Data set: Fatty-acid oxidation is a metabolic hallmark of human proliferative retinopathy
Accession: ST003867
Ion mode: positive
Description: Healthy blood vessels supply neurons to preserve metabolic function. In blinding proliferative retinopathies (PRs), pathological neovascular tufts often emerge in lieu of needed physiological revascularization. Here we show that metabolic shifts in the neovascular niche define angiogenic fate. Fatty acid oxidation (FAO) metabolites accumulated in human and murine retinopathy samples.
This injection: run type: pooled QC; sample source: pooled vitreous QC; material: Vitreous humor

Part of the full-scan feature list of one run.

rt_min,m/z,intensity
8.44,247.173,1.3e5
8.44,247.161,1.2e5
8.46,183.083,1.2e5
8.47,141.959,1.5e6
8.47,276.145,8.5e5
8.47,149.024,8.2e5
8.47,142.087,2.1e5
8.47,228.196,1.2e5
8.47,157.084,1.0e5
8.47,116.107,8.7e4
8.47,164.930,8.2e4
8.47,214.095,8.0e4
8.48,140.996,1.0e6
8.48,306.895,1.2e5
8.48,341.169,9.2e4
8.49,186.981,1.4e6
8.49,118.065,6.5e5
8.49,189.124,1.1e5
8.49,247.093,9.7e4
8.49,159.066,9.9e4
8.50,143.959,1.6e6
8.50,141.001,8.9e5
8.50,175.108,2.0e5
8.51,173.081,9.8e4
8.52,107.070,1.8e5
8.52,214.084,8.4e4
8.53,181.989,7.2e5
8.53,118.065,6.8e5
8.53,140.962,6.4e5
8.53,99.512,2.2e5
8.54,166.087,2.4e5
8.54,98.962,1.0e5
8.54,179.064,9.0e4
8.54,148.097,8.6e4
8.54,100.510,8.6e4
8.55,276.120,2.6e5
8.55,115.964,1.9e5
8.55,116.972,1.3e5
8.55,116.952,1.0e5
8.55,144.989,8.5e4
8.56,226.013,4.0e5
8.56,188.979,2.7e5
8.56,114.956,2.4e5
8.56,228.008,1.6e5
8.56,181.015,1.5e5
8.56,127.968,9.0e4
8.56,110.072,8.5e4
8.56,118.086,4.8e5
8.56,161.970,4.7e5
8.56,125.973,2.7e5
8.56,182.023,1.6e5
8.56,163.965,1.5e5
8.56,147.952,1.1e5
8.57,112.018,2.0e5
8.57,185.984,9.9e4
8.58,111.020,5.3e5
8.58,131.534,8.0e4
8.59,125.987,9.4e5
8.61,104.071,8.2e5
8.61,214.095,8.5e4
8.62,112.006,1.3e6
8.62,264.120,2.3e5
8.62,169.046,9.3e5
8.62,141.001,8.3e5
8.62,83.037,2.9e5
8.63,257.940,4.0e5
8.63,267.018,1.0e5
8.64,73.532,3.1e5
8.64,193.063,2.7e5
8.64,298.967,2.6e5
8.64,275.951,1.1e5
8.64,153.030,8.7e4
8.64,180.073,8.7e4
8.65,164.067,3.1e5
8.65,268.014,3.1e5
8.65,170.047,2.3e5
8.65,307.123,1.7e5
8.65,94.544,1.2e5
8.65,256.940,1.1e5
8.65,300.962,9.1e4
8.66,243.001,1.4e6
8.66,224.990,1.1e6
8.66,95.044,9.5e5
8.66,309.975,7.1e5
8.66,268.949,6.7e5
8.66,94.547,6.5e5
8.66,286.959,5.7e5
8.66,291.977,5.1e5
8.66,200.973,4.2e5
8.66,100.025,3.7e5
8.66,114.559,3.4e5
8.66,83.039,3.3e5
8.66,423.956,3.2e5
8.66,240.954,3.0e5
8.66,255.092,2.6e5
8.66,182.963,2.5e5
8.66,270.946,2.5e5
8.66,314.954,2.3e5
8.66,400.940,2.0e5
8.66,424.957,1.9e5
8.66,245.995,1.7e5
8.66,425.953,1.5e5
8.66,296.944,1.4e5
8.66,357.978,1.4e5
8.66,91.543,1.3e5
8.66,356.981,1.3e5
8.66,237.021,1.0e5
8.66,405.958,1.0e5
8.66,327.986,9.4e4
8.66,254.943,9.1e4
8.66,71.029,8.5e4
8.67,94.546,8.4e5
8.67,83.038,7.0e5
8.67,83.536,6.7e5
8.67,337.970,5.4e5
8.67,268.961,3.7e5
8.67,355.981,3.1e5
8.67,269.949,2.7e5
8.67,146.030,2.7e5
8.67,218.984,2.2e5
8.67,250.951,2.2e5
8.67,269.011,2.1e5
8.67,378.997,1.8e5
8.67,323.092,1.7e5
8.67,382.929,1.5e5
8.67,281.980,1.5e5
8.67,151.247,1.3e5
8.67,277.074,1.1e5
8.67,168.565,1.1e5
8.67,315.955,9.4e4
8.67,426.954,9.3e4
8.67,95.546,9.3e4
8.67,382.942,9.3e4
8.67,332.965,9.2e4
8.68,296.966,3.3e5
8.68,141.051,2.6e5
8.68,203.007,1.5e5
8.68,165.051,1.2e5
8.68,215.090,1.1e5
8.68,155.030,9.7e4
8.68,295.969,9.6e4
8.69,255.940,5.9e5
8.69,83.015,2.4e5
8.69,128.017,1.2e5
8.69,83.061,6.4e5
8.69,144.102,6.0e5
8.69,163.123,5.0e5
8.69,124.042,4.0e5
8.69,273.950,1.2e5
8.69,197.041,1.2e5
8.69,214.085,9.4e4
8.70,151.039,3.5e5
8.70,262.166,1.4e5
8.70,297.967,8.7e4
8.72,153.040,4.3e5
8.72,262.129,2.9e5
8.72,98.512,1.5e5
8.73,146.981,7.9e5
8.73,146.093,2.8e5
8.73,245.162,2.2e5
8.74,167.013,9.7e5
8.75,203.140,9.5e4
8.76,260.150,2.8e5
8.76,146.981,8.5e5
8.76,166.054,1.0e5
8.77,214.918,9.9e5
8.77,239.967,7.7e5
8.77,280.994,3.5e5
8.77,257.978,2.9e5
8.77,198.941,2.2e5
8.77,216.951,1.8e5
8.77,266.928,1.2e5
8.77,214.095,8.8e4
8.78,90.526,1.5e6
8.78,122.547,4.6e5
8.79,126.990,1.3e6
8.79,81.521,4.4e5
8.79,330.171,3.8e5
8.80,230.187,1.4e5
8.80,102.970,1.4e5
8.80,259.938,1.3e5
8.80,112.979,1.2e5
8.80,129.052,1.1e5
8.80,270.920,8.5e4
8.81,208.040,8.8e5
8.81,296.971,6.7e5
8.81,99.531,4.8e5
8.81,193.974,2.4e5
8.81,88.953,2.0e5
8.81,97.992,1.5e5
8.81,102.536,1.3e5
8.81,266.152,1.1e5
8.81,250.939,8.0e4
8.82,129.979,9.4e5
8.82,232.929,8.3e5
8.82,111.039,5.0e5
8.82,152.947,5.0e5
8.82,171.006,4.8e5
8.82,474.835,1.6e5
8.82,91.028,1.1e5
